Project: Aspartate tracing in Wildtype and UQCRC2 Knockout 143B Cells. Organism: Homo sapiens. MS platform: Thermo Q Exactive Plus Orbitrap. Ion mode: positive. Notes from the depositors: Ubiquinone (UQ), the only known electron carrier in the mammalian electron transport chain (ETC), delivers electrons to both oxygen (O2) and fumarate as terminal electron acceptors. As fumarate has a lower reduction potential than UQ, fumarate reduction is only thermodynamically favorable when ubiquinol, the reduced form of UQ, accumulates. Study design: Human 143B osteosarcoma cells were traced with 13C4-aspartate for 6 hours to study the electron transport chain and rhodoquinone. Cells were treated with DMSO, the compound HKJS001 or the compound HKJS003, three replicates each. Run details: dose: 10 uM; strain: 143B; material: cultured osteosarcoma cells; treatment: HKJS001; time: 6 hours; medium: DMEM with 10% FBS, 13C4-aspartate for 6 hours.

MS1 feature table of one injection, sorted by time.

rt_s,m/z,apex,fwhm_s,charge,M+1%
700,160.097,3.6e4,16,-,-
702,243.185,1.1e5,13,-,-
702,424.101,7.6e4,16,-,-
702,219.174,2.4e4,13,-,-
703,171.157,6.0e4,26,-,-
703,281.938,4.0e4,45,-,-
703,280.983,3.9e4,60,-,-
703,110.097,3.5e4,16,-,-
703,98.072,3.1e4,28,-,-
703,225.148,3.1e4,13,-,-
705,157.097,3.9e4,42,-,-
705,159.157,2.9e4,16,-,-
705,82.066,2.6e4,13,-,-
706,185.082,3.4e4,26,-,-
706,227.154,3.2e4,36,-,-
706,227.200,3.1e4,28,-,-
707,199.133,3.4e4,19,-,-
707,283.190,3.2e4,47,-,-
707,211.133,2.6e4,12,-,-
707,132.081,2.6e4,7,-,-
709,122.081,4.5e4,188,-,-
709,164.930,3.7e4,61,-,-
709,316.284,2.8e4,16,-,-
710,269.247,2.9e4,28,-,-
710,162.091,2.6e4,9,-,-
712,236.957,6.7e4,201,-,-
712,243.158,6.6e4,32,-,-
712,205.004,6.0e4,134,-,-
712,212.081,3.7e4,29,-,-
712,157.108,3.1e4,15,-,-
712,537.165,2.9e4,13,-,-
713,429.278,3.8e4,99,-,-
713,270.242,3.4e4,10,-,-
713,140.070,3.1e4,26,-,-
713,516.425,3.0e4,7,-,-
713,760.217,2.8e4,19,-,-
713,332.041,2.7e4,22,-,-
713,139.086,2.6e4,10,-,-
713,236.164,2.6e4,7,-,-
715,161.980,6.8e4,134,-,-
715,220.925,5.0e4,120,-,-
715,685.202,3.7e4,36,-,-
715,237.954,3.7e4,47,-,-
715,179.106,3.3e4,48,-,-
715,371.339,3.2e4,23,-,-
716,201.972,8.8e4,73,-,-
716,136.087,3.4e4,9,-,-
716,260.997,3.2e4,25,-,-
716,388.253,3.1e4,38,-,-
718,210.112,3.3e4,15,-,-
718,178.086,3.0e4,25,-,-
718,418.379,2.9e4,15,-,-
718,280.096,2.9e4,39,-,-
718,238.952,2.6e4,22,-,-
719,237.184,3.1e4,36,-,-
721,221.117,3.1e4,10,-,-
721,90.080,3.0e4,19,-,-
722,204.007,4.6e4,63,-,-
722,173.156,4.0e4,48,-,-
722,204.123,3.3e4,50,-,-
722,166.097,3.0e4,16,-,-
722,127.123,2.6e4,42,-,-
723,171.100,4.8e4,50,-,-
723,233.190,3.0e4,13,-,-
723,264.195,2.6e4,16,-,-
723,91.095,2.4e4,9,-,-
725,523.997,4.7e4,25,-,-
725,220.169,3.5e4,25,-,-
725,332.185,3.3e4,12,-,-
725,173.165,3.3e4,12,-,-
726,124.041,1.5e5,20,-,-
726,139.086,4.8e4,93,-,-
726,171.156,4.6e4,12,-,-
726,134.117,4.0e4,61,-,-
726,162.091,3.9e4,10,-,-
726,214.159,3.6e4,13,-,-
726,175.112,2.9e4,15,-,-
728,206.139,3.4e4,53,-,-
728,420.331,3.2e4,38,-,-
729,216.157,6.3e4,10,-,-
729,141.983,4.1e4,85,-,-
729,169.122,3.4e4,15,-,-
729,103.087,3.1e4,7,-,-
729,255.195,2.8e4,15,-,-
729,164.136,2.8e4,9,-,-
731,282.279,5.3e4,112,-,-
731,199.132,3.3e4,23,-,-
731,280.263,3.1e4,6,-,-
731,391.283,3.1e4,12,-,-
731,201.123,3.1e4,82,-,-
731,252.144,2.9e4,20,-,-
732,127.075,4.5e4,123,-,-
732,364.226,4.3e4,39,-,-
732,335.278,4.0e4,41,-,-
732,135.117,3.6e4,23,-,-
732,192.102,3.5e4,48,-,-
732,399.250,3.3e4,35,-,-
732,226.216,3.1e4,18,-,-
734,174.149,3.9e4,125,-,-
734,143.118,3.8e4,18,-,-
